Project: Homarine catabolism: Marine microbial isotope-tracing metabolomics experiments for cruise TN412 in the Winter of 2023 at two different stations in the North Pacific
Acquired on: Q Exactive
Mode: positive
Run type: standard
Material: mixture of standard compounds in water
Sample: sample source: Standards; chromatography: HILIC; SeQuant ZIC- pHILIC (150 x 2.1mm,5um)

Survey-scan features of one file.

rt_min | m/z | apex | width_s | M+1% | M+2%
6.21 | 88.076 | 4.0e5 | 21 | - | -
6.24 | 114.092 | 4.5e5 | 290 | - | -
6.32 | 118.065 | 8.7e5 | 6 | - | -
6.32 | 239.139 | 8.2e5 | 325 | - | -
6.38 | 60.082 | 8.1e5 | 6 | - | -
6.44 | 60.082 | 7.7e5 | 6 | 8 | -
6.44 | 247.167 | 4.4e5 | 313 | - | -
6.47 | 118.065 | 8.7e5 | 9 | - | -
6.52 | 88.076 | 4.4e5 | 20 | 6 | -
6.52 | 84.045 | 2.8e5 | 14 | - | -
6.53 | 124.087 | 3.9e5 | 50 | - | -
6.55 | 118.065 | 8.7e5 | 5 | - | -
6.56 | 61.040 | 5.4e6 | 11 | 1 | -
6.63 | 98.072 | 7.1e5 | 14 | - | -
6.63 | 73.077 | 5.2e5 | 4 | - | -
6.63 | 101.071 | 2.6e5 | 4 | - | -
6.75 | 218.139 | 4.1e7 | 28 | 10 | -
6.76 | 85.029 | 3.7e5 | 40 | - | -
6.80 | 220.143 | 3.0e5 | 26 | - | -
6.84 | 118.065 | 9.4e5 | 20 | - | -
6.84 | 85.077 | 4.5e5 | 4 | - | -
6.90 | 88.076 | 4.5e5 | 23 | - | -
6.95 | 147.003 | 2.9e5 | 49 | - | -
7.03 | 83.061 | 1.0e6 | 20 | - | -
7.05 | 88.076 | 5.0e5 | 8 | - | -
7.06 | 118.065 | 8.5e5 | 8 | - | -
7.09 | 123.041 | 5.6e5 | 10 | - | -
7.11 | 74.097 | 7.0e5 | 212 | 7 | -
7.14 | 102.055 | 3.4e6 | 37 | 5 | -
7.15 | 123.041 | 5.2e5 | 8 | - | -
7.18 | 84.045 | 2.7e6 | 40 | - | -
7.18 | 118.065 | 8.5e5 | 7 | - | -
7.23 | 85.029 | 3.1e5 | 18 | - | -
7.26 | 88.076 | 5.1e5 | 75 | - | -
7.32 | 98.072 | 1.1e6 | 4 | 4 | -
7.32 | 112.087 | 6.0e5 | 4 | - | -
7.32 | 207.062 | 4.0e5 | 40 | 14 | 15
7.32 | 110.072 | 3.5e5 | 4 | - | -
7.32 | 186.076 | 3.4e5 | 4 | - | -
7.32 | 97.077 | 3.3e5 | 4 | - | -
7.32 | 122.072 | 3.2e5 | 4 | - | -
7.32 | 140.082 | 3.2e5 | 4 | - | -
7.32 | 101.071 | 2.6e5 | 5 | - | -
7.32 | 166.035 | 2.4e5 | 21 | - | -
7.32 | 137.082 | 2.4e5 | 4 | - | -
7.39 | 144.102 | 1.7e7 | 16 | 8 | -
7.39 | 128.070 | 1.3e6 | 5 | - | -
7.43 | 92.037 | 7.3e5 | 7 | 9 | -
7.45 | 128.070 | 2.6e6 | 4 | - | -
7.46 | 287.127 | 3.6e5 | 17 | - | -
7.49 | 377.053 | 1.1e6 | 16 | 8 | -
7.49 | 118.065 | 9.6e5 | 18 | - | -
7.51 | 127.073 | 1.3e8 | 13 | 0 | -
7.51 | 310.129 | 7.4e6 | 9 | 7 | 4
7.51 | 128.076 | 4.2e6 | 13 | 2 | -
7.51 | 128.070 | 2.8e6 | 9 | 4 | -
7.51 | 74.097 | 6.7e5 | 14 | - | -
7.51 | 85.051 | 6.7e5 | 15 | - | -
7.51 | 503.119 | 6.7e5 | 8 | - | -
7.51 | 242.117 | 2.4e5 | 12 | - | -
7.52 | 184.064 | 3.7e7 | 14 | 5 | 4
7.52 | 206.046 | 3.9e6 | 16 | 5 | 5
7.52 | 104.107 | 1.7e6 | 14 | 5 | -
7.52 | 229.122 | 5.6e5 | 15 | 10 | -
7.52 | 338.161 | 5.5e5 | 12 | 10 | 46
7.52 | 222.020 | 4.0e5 | 19 | - | -
7.54 | 389.102 | 9.9e5 | 11 | 14 | 10
7.55 | 417.134 | 2.4e5 | 16 | 18 | -
7.66 | 98.072 | 2.0e6 | 4 | - | -
7.66 | 73.077 | 1.8e6 | 4 | - | -
7.66 | 112.087 | 1.2e6 | 4 | - | -
7.66 | 101.071 | 8.6e5 | 4 | - | -
7.66 | 94.046 | 7.7e5 | 4 | - | -
7.66 | 140.082 | 5.5e5 | 4 | - | -
7.66 | 97.077 | 5.4e5 | 4 | - | -
7.66 | 124.087 | 5.1e5 | 84 | - | -
7.66 | 110.072 | 4.8e5 | 4 | - | -
7.66 | 122.072 | 3.7e5 | 5 | - | -
7.66 | 137.082 | 3.2e5 | 4 | - | -
7.66 | 102.067 | 3.2e5 | 5 | - | -
7.66 | 99.056 | 3.2e5 | 11 | - | -
7.66 | 141.051 | 3.1e5 | 4 | - | -
7.66 | 125.038 | 3.1e5 | 6 | - | -
7.66 | 151.098 | 2.6e5 | 3 | - | -
7.66 | 149.023 | 2.5e5 | 931 | - | -
7.66 | 141.066 | 2.4e5 | 5 | - | -
7.72 | 85.077 | 3.2e5 | 4 | - | -
7.77 | 73.077 | 1.4e6 | 4 | - | -
7.77 | 98.072 | 1.2e6 | 5 | - | -
7.77 | 101.071 | 6.5e5 | 5 | - | -
7.77 | 112.087 | 5.6e5 | 5 | - | -
7.77 | 97.077 | 3.4e5 | 5 | - | -
7.77 | 140.082 | 2.7e5 | 5 | - | -
7.78 | 118.087 | 2.0e6 | 92 | - | -
7.80 | 128.954 | 2.9e5 | 20 | - | -
7.87 | 172.116 | 2.7e5 | 182 | - | -
7.89 | 179.005 | 1.5e8 | 14 | 5 | -
7.89 | 83.061 | 1.2e6 | 96 | - | -
7.90 | 98.072 | 7.9e5 | 4 | - | -
7.90 | 112.087 | 3.5e5 | 4 | - | -
7.90 | 119.992 | 3.2e5 | 15 | - | -
7.92 | 382.083 | 2.8e5 | 12 | - | -
7.92 | 140.082 | 2.4e5 | 10 | - | -
7.93 | 132.102 | 7.4e6 | 14 | 7 | -
7.93 | 86.097 | 3.1e6 | 13 | 6 | -
7.93 | 118.065 | 9.8e5 | 31 | - | -
7.93 | 73.077 | 4.9e5 | 6 | - | -
7.93 | 152.054 | 4.7e5 | 14 | - | -
7.93 | 101.071 | 2.6e5 | 6 | - | -
7.95 | 133.032 | 2.4e6 | 13 | 7 | 6
7.95 | 234.077 | 2.1e6 | 35 | 8 | 6
7.96 | 171.113 | 2.6e6 | 243 | - | -
7.96 | 104.053 | 6.5e5 | 13 | - | -
7.98 | 150.058 | 9.7e6 | 13 | 6 | -
7.99 | 212.095 | 1.4e7 | 256 | 7 | -
8.01 | 217.986 | 4.0e5 | 14 | - | -
8.02 | 194.085 | 4.6e5 | 121 | 19 | -
8.05 | 204.123 | 1.0e8 | 17 | 10 | 1
8.07 | 85.029 | 8.1e5 | 18 | 6 | -
8.10 | 130.050 | 4.9e5 | 13 | - | -
8.11 | 62.061 | 5.0e5 | 151 | - | -
8.16 | 112.087 | 4.7e5 | 30 | 6 | -
8.17 | 98.072 | 9.5e5 | 31 | - | -
8.22 | 118.065 | 8.4e5 | 7 | - | -
8.36 | 291.070 | 6.9e6 | 16 | 11 | 1
8.36 | 190.107 | 6.1e5 | 100 | - | -
8.36 | 559.151 | 4.7e5 | 10 | 29 | -
8.36 | 314.146 | 2.8e5 | 13 | 16 | -
8.36 | 372.152 | 2.4e5 | 12 | 24 | -
8.38 | 137.046 | 1.9e7 | 13 | 6 | -
8.38 | 269.088 | 4.5e6 | 13 | 12 | 1
8.38 | 118.065 | 9.5e5 | 11 | - | -
8.38 | 307.044 | 5.6e5 | 18 | - | -
8.38 | 332.097 | 3.7e5 | 17 | - | -
8.38 | 148.060 | 3.3e5 | 23 | - | -
8.38 | 138.043 | 3.2e5 | 11 | - | -
8.39 | 88.076 | 3.9e5 | 5 | - | -
8.41 | 73.077 | 6.7e5 | 6 | - | -
8.41 | 101.071 | 3.7e5 | 6 | - | -
8.44 | 125.038 | 2.5e5 | 28 | - | -
8.53 | 266.124 | 2.6e6 | 15 | 11 | 2
8.53 | 102.128 | 6.3e5 | 24 | - | -
8.55 | 118.065 | 9.3e5 | 6 | - | -
8.56 | 139.058 | 1.2e6 | 12 | 3 | -
8.56 | 234.097 | 3.8e5 | 15 | 14 | -
8.58 | 138.055 | 1.6e7 | 11 | 0 | -
8.67 | 112.087 | 5.5e5 | 9 | - | -
8.67 | 181.031 | 3.5e5 | 4 | - | -
8.67 | 97.077 | 3.3e5 | 4 | - | -
8.75 | 110.072 | 4.1e5 | 9 | - | -
8.75 | 181.031 | 3.6e5 | 4 | - | -
8.77 | 61.040 | 2.6e5 | 51 | - | -
8.80 | 95.061 | 7.0e5 | 6 | 8 | -
8.80 | 128.954 | 5.0e5 | 46 | - | -
8.83 | 74.097 | 7.9e5 | 68 | - | -
8.83 | 98.072 | 7.6e5 | 23 | - | -
8.85 | 389.031 | 4.0e5 | 14 | - | -
8.85 | 75.056 | 2.5e5 | 119 | - | -
8.86 | 95.061 | 9.6e5 | 9 | 6 | -
8.86 | 118.065 | 9.3e5 | 26 | - | -
8.86 | 140.047 | 9.0e5 | 12 | - | -
8.88 | 121.040 | 6.0e6 | 11 | 7 | -
8.88 | 93.045 | 2.3e6 | 11 | 6 | -
8.89 | 139.050 | 1.2e8 | 12 | 7 | -
8.91 | 104.071 | 5.9e7 | 12 | 4 | -
8.98 | 354.051 | 4.0e5 | 17 | - | -
9.06 | 118.087 | 8.0e6 | 14 | 5 | -
9.06 | 148.097 | 4.7e6 | 12 | 8 | -
9.06 | 73.077 | 5.1e5 | 4 | - | -
9.07 | 72.081 | 2.3e6 | 11 | 5 | -
9.07 | 74.097 | 7.8e5 | 17 | - | -
9.12 | 121.032 | 1.0e8 | 11 | 4 | 5
9.12 | 122.032 | 7.6e5 | 11 | - | -
9.14 | 94.046 | 8.7e5 | 13 | - | -
9.14 | 112.087 | 4.3e5 | 11 | - | -
9.14 | 101.071 | 3.1e5 | 7 | - | -
9.15 | 88.076 | 5.4e5 | 97 | - | -
9.17 | 160.097 | 1.4e8 | 12 | 8 | 1
9.17 | 161.094 | 5.6e5 | 12 | - | -
9.17 | 218.150 | 4.6e5 | 11 | - | -
9.20 | 74.097 | 8.9e5 | 143 | - | -
9.23 | 118.065 | 9.8e5 | 18 | - | -
9.28 | 250.051 | 2.6e5 | 13 | - | -
9.31 | 83.061 | 1.1e6 | 176 | - | -
9.32 | 130.086 | 4.0e7 | 11 | 7 | -
9.32 | 84.081 | 6.7e6 | 11 | 6 | -
9.32 | 380.067 | 6.8e5 | 10 | 11 | -
9.32 | 127.073 | 3.1e5 | 32 | - | -
9.34 | 206.102 | 5.9e5 | 15 | - | -
9.38 | 87.045 | 4.9e5 | 17 | - | -
9.38 | 308.134 | 3.1e5 | 16 | 16 | -
9.38 | 131.070 | 2.5e5 | 15 | 13 | -
9.40 | 313.089 | 2.5e5 | 15 | - | -
9.41 | 146.081 | 2.6e5 | 12 | - | -
9.43 | 257.100 | 4.4e5 | 15 | - | -
9.43 | 85.029 | 3.2e5 | 16 | - | -
9.44 | 125.038 | 6.7e5 | 39 | - | -
9.64 | 366.051 | 9.7e5 | 11 | 9 | -
9.66 | 116.071 | 3.8e7 | 10 | 6 | -
9.66 | 70.066 | 4.4e6 | 10 | 4 | -
9.69 | 92.037 | 5.8e5 | 89 | - | -
9.69 | 91.055 | 4.5e5 | 15 | 11 | -
9.71 | 182.081 | 4.3e6 | 13 | 9 | -
9.71 | 136.076 | 1.4e6 | 11 | 8 | -
9.71 | 119.049 | 4.0e5 | 11 | - | -
9.74 | 165.055 | 8.6e5 | 12 | 13 | -
9.74 | 123.044 | 5.6e5 | 12 | 9 | -
9.74 | 147.044 | 2.6e5 | 13 | 11 | -
9.74 | 95.050 | 2.4e5 | 11 | - | -
9.75 | 94.046 | 7.4e5 | 28 | - | -
9.77 | 181.031 | 2.1e6 | 4 | - | -
9.77 | 125.038 | 1.4e6 | 5 | - | -
9.77 | 98.072 | 1.4e6 | 4 | - | -
9.77 | 124.041 | 1.3e6 | 4 | - | -
9.77 | 97.992 | 9.7e5 | 15 | - | -
9.77 | 97.077 | 7.6e5 | 4 | - | -
9.77 | 124.087 | 6.5e5 | 4 | - | -
9.77 | 110.072 | 6.5e5 | 4 | - | -
9.77 | 140.082 | 5.6e5 | 4 | - | -
9.77 | 122.072 | 5.1e5 | 4 | - | -
9.77 | 183.029 | 5.0e5 | 4 | - | -
9.77 | 137.082 | 4.9e5 | 4 | - | -
9.77 | 182.032 | 4.8e5 | 4 | - | -
9.77 | 239.022 | 4.8e5 | 5 | - | -
9.77 | 155.982 | 4.5e5 | 4 | - | -
9.77 | 204.123 | 4.1e5 | 4 | - | -
9.77 | 197.009 | 4.0e5 | 4 | - | -
9.77 | 136.087 | 3.5e5 | 4 | - | -
9.77 | 151.098 | 3.3e5 | 5 | - | -
9.77 | 154.098 | 3.1e5 | 5 | - | -
9.77 | 166.046 | 2.9e5 | 18 | - | -
9.77 | 141.066 | 2.6e5 | 5 | - | -
9.77 | 163.098 | 2.6e5 | 6 | - | -
9.77 | 179.093 | 2.6e5 | 5 | - | -
9.77 | 155.082 | 2.6e5 | 7 | - | -
9.77 | 125.082 | 2.4e5 | 4 | - | -
9.77 | 123.067 | 2.4e5 | 4 | - | -
9.78 | 118.065 | 1.1e6 | 27 | - | -
9.80 | 189.123 | 3.2e7 | 11 | 9 | 1
9.80 | 84.081 | 3.7e6 | 11 | 5 | -
9.80 | 211.105 | 2.6e6 | 9 | - | -
9.80 | 126.092 | 1.2e6 | 11 | 8 | -
9.88 | 232.118 | 2.4e6 | 13 | 10 | -
10.04 | 118.065 | 1.0e6 | 16 | - | -
10.10 | 262.129 | 8.2e7 | 21 | 12 | 1
10.10 | 94.046 | 8.5e5 | 56 | - | -
10.12 | 101.071 | 3.1e5 | 6 | - | -
10.13 | 149.027 | 9.0e5 | 12 | 5 | -
10.15 | 166.053 | 7.2e6 | 12 | 6 | 4
10.15 | 188.035 | 6.7e5 | 11 | 6 | -
10.27 | 87.045 | 1.7e6 | 8 | 5 | -
10.27 | 62.061 | 6.3e5 | 66 | - | -
10.27 | 266.160 | 5.5e5 | 9 | 12 | -
10.27 | 134.081 | 5.3e5 | 9 | - | -
10.27 | 117.055 | 3.3e5 | 8 | - | -
10.29 | 206.102 | 1.3e6 | 10 | 9 | -
10.29 | 85.029 | 7.0e5 | 11 | - | -
10.29 | 189.076 | 5.2e5 | 8 | 10 | -
10.30 | 243.084 | 2.2e6 | 9 | 10 | -
10.30 | 105.055 | 5.3e5 | 10 | - | -
10.30 | 238.129 | 4.1e5 | 11 | 18 | -
10.30 | 103.039 | 2.5e5 | 10 | - | -
10.32 | 162.112 | 5.3e7 | 11 | 8 | 1
10.32 | 102.092 | 3.2e5 | 17 | - | -
10.35 | 596.217 | 5.0e5 | 15 | - | -
10.38 | 88.076 | 4.1e5 | 51 | - | -
10.39 | 136.062 | 3.9e5 | 16 | - | -
10.41 | 385.129 | 1.1e7 | 16 | 16 | 4
10.41 | 61.040 | 2.6e5 | 63 | - | -
10.41 | 407.111 | 2.6e5 | 15 | 20 | -
10.42 | 118.065 | 1.0e6 | 18 | - | -
10.44 | 146.118 | 5.0e7 | 11 | 8 | -
10.44 | 112.087 | 2.5e5 | 10 | - | -
10.45 | 144.102 | 3.8e6 | 11 | 7 | -
10.61 | 158.118 | 3.0e5 | 20 | - | -
10.64 | 73.077 | 3.7e5 | 9 | - | -
10.68 | 144.066 | 5.1e6 | 10 | 6 | -
10.68 | 116.071 | 2.0e6 | 9 | - | -
10.71 | 162.076 | 4.6e7 | 10 | 7 | 1
10.71 | 98.061 | 5.3e6 | 9 | 5 | -
10.77 | 222.097 | 5.1e6 | 8 | 9 | 1
10.77 | 87.045 | 3.7e6 | 11 | 4 | -
10.77 | 205.071 | 3.4e6 | 8 | 10 | -
10.77 | 119.034 | 2.9e6 | 8 | 4 | -
10.77 | 101.024 | 2.0e6 | 8 | 4 | -
10.77 | 250.129 | 5.9e5 | 8 | 13 | -
10.77 | 268.067 | 4.4e5 | 11 | 15 | 15
10.79 | 227.053 | 1.2e7 | 8 | 9 | 1
10.79 | 234.077 | 1.8e6 | 18 | - | -
10.79 | 118.065 | 1.1e6 | 19 | - | -
10.79 | 438.141 | 6.3e5 | 11 | 19 | -
10.79 | 92.037 | 4.7e5 | 6 | - | -
10.79 | 243.027 | 4.1e5 | 8 | 12 | -
10.79 | 431.117 | 4.0e5 | 5 | 18 | -
10.85 | 180.087 | 2.9e6 | 15 | 7 | 1
10.88 | 202.069 | 1.1e6 | 15 | 7 | -
10.88 | 213.073 | 4.2e5 | 9 | - | -
10.90 | 120.066 | 2.7e6 | 11 | 5 | -
10.90 | 102.055 | 3.8e5 | 9 | - | -
10.91 | 88.076 | 4.2e5 | 16 | 6 | -
10.93 | 207.105 | 6.3e5 | 20 | 14 | 5
10.93 | 74.061 | 5.3e5 | 12 | 5 | -
10.99 | 92.037 | 5.3e5 | 27 | - | -
11.02 | 102.055 | 2.4e5 | 13 | - | -
11.10 | 252.108 | 4.0e6 | 16 | 9 | 1
11.10 | 234.097 | 7.0e5 | 17 | 13 | -
11.19 | 220.064 | 4.4e5 | 13 | 9 | 6
11.20 | 122.007 | 2.6e5 | 232 | - | -
11.30 | 156.077 | 9.6e6 | 22 | 7 | -
11.30 | 110.072 | 3.4e6 | 21 | 6 | -
11.33 | 62.061 | 5.6e5 | 21 | - | -
11.39 | 220.082 | 4.9e6 | 13 | 9 | 2
11.39 | 234.077 | 6.3e5 | 25 | 8 | -
11.40 | 290.135 | 3.9e6 | 14 | 12 | 1
11.40 | 90.056 | 1.9e6 | 21 | 4 | -
11.40 | 242.064 | 3.9e5 | 12 | - | -
11.40 | 312.117 | 2.6e5 | 12 | 14 | -
11.44 | 179.074 | 9.2e6 | 10 | 7 | 4
11.44 | 86.061 | 1.5e6 | 13 | 6 | -
11.44 | 117.055 | 8.1e5 | 11 | 6 | -
11.44 | 73.077 | 3.7e5 | 6 | - | -
11.44 | 75.056 | 3.0e5 | 151 | - | -
11.45 | 132.066 | 1.4e7 | 11 | 6 | 1
11.47 | 114.092 | 4.2e5 | 27 | - | -
11.56 | 74.097 | 6.6e5 | 4 | 7 | -
11.56 | 114.092 | 4.1e5 | 42 | - | -
11.57 | 203.115 | 3.3e5 | 14 | 22 | -
11.59 | 132.077 | 9.9e7 | 11 | 5 | -
11.59 | 133.074 | 1.1e6 | 11 | 6 | -
11.59 | 114.066 | 7.2e5 | 11 | - | -
11.60 | 258.110 | 2.0e7 | 12 | 8 | 1
11.60 | 280.092 | 5.6e5 | 13 | 9 | -
11.62 | 104.107 | 6.1e5 | 11 | - | -
11.65 | 88.076 | 3.7e5 | 68 | 9 | -
11.68 | 92.037 | 5.1e5 | 27 | - | -
11.69 | 147.076 | 8.8e6 | 15 | 5 | 1
11.69 | 130.050 | 4.8e6 | 15 | - | -
11.75 | 84.045 | 1.2e6 | 16 | 5 | -
11.75 | 131.053 | 2.7e5 | 16 | - | -
11.82 | 133.061 | 8.9e5 | 18 | 5 | -
11.88 | 62.061 | 6.0e5 | 62 | - | -
11.97 | 203.115 | 3.1e5 | 14 | 26 | -
12.07 | 345.078 | 1.7e6 | 16 | 12 | 4
12.07 | 230.102 | 2.9e5 | 11 | 16 | -
12.13 | 83.061 | 7.2e5 | 62 | - | -
12.16 | 360.150 | 1.2e6 | 12 | 13 | 3
12.21 | 365.105 | 2.1e6 | 12 | 14 | -
12.24 | 106.050 | 8.7e5 | 16 | 4 | -
12.29 | 234.077 | 3.0e5 | 25 | 10 | -
12.31 | 190.026 | 3.0e5 | 10 | - | -
12.32 | 168.044 | 4.7e6 | 10 | 3 | 5
12.34 | 76.040 | 2.7e5 | 12 | - | -
12.35 | 193.089 | 9.1e6 | 18 | 8 | 5
12.35 | 231.040 | 2.6e5 | 11 | - | -
12.37 | 131.070 | 2.4e6 | 18 | 7 | -
12.37 | 308.091 | 1.1e6 | 12 | 10 | 5
12.37 | 355.074 | 8.3e5 | 22 | 13 | -
12.43 | 92.037 | 4.7e5 | 99 | - | -
12.45 | 88.076 | 3.2e5 | 17 | - | -
12.48 | 130.050 | 6.5e5 | 11 | 6 | -
12.48 | 84.045 | 4.6e5 | 11 | 7 | -
12.49 | 148.060 | 3.0e6 | 11 | - | -
12.57 | 113.071 | 3.7e5 | 7 | - | -
12.62 | 176.103 | 5.4e6 | 11 | 6 | 1
12.63 | 159.076 | 3.7e6 | 11 | 7 | -
12.63 | 113.071 | 4.8e5 | 7 | 7 | -
12.65 | 114.092 | 4.5e5 | 58 | - | -
12.69 | 184.073 | 1.1e7 | 12 | 5 | 1
12.69 | 75.056 | 3.1e5 | 96 | - | -
12.69 | 88.076 | 2.8e5 | 7 | - | -
12.74 | 399.145 | 1.3e6 | 16 | 16 | 4
12.74 | 269.062 | 6.6e5 | 13 | 8 | 9
12.76 | 134.045 | 5.7e5 | 11 | 5 | 31
12.85 | 61.040 | 3.2e5 | 171 | - | -
12.93 | 181.031 | 6.2e5 | 126 | - | -
12.93 | 197.008 | 2.7e5 | 113 | - | -
12.95 | 273.119 | 7.0e5 | 13 | 14 | -
12.95 | 88.076 | 3.0e5 | 20 | - | -
13.01 | 241.031 | 1.1e6 | 12 | 7 | 9
13.04 | 100.025 | 5.5e5 | 149 | - | -
13.12 | 234.077 | 3.6e5 | 11 | 8 | -
13.12 | 205.046 | 2.6e5 | 12 | - | -
13.16 | 182.030 | 6.4e5 | 12 | - | -
13.16 | 399.026 | 3.2e5 | 10 | 36 | 28
13.18 | 223.056 | 1.4e6 | 12 | 12 | 14
13.18 | 367.094 | 9.9e5 | 129 | 7 | -
13.18 | 300.056 | 5.3e5 | 10 | 20 | 12
13.18 | 177.051 | 3.4e5 | 12 | 11 | 13
13.18 | 200.040 | 3.4e5 | 12 | - | -
13.18 | 88.076 | 3.0e5 | 59 | - | -
13.18 | 198.007 | 2.8e5 | 13 | 8 | -
13.18 | 309.041 | 2.7e5 | 114 | - | -
13.18 | 259.030 | 2.7e5 | 10 | - | -
13.18 | 322.038 | 2.4e5 | 12 | 22 | 18
13.35 | 83.061 | 7.5e5 | 366 | - | -
13.62 | 75.056 | 2.7e5 | 22 | - | -
13.63 | 122.006 | 2.5e5 | 268 | - | -
13.79 | 114.092 | 4.4e5 | 23 | - | -
13.80 | 85.029 | 4.7e5 | 10 | 6 | -
13.80 | 307.102 | 3.6e5 | 9 | 14 | -
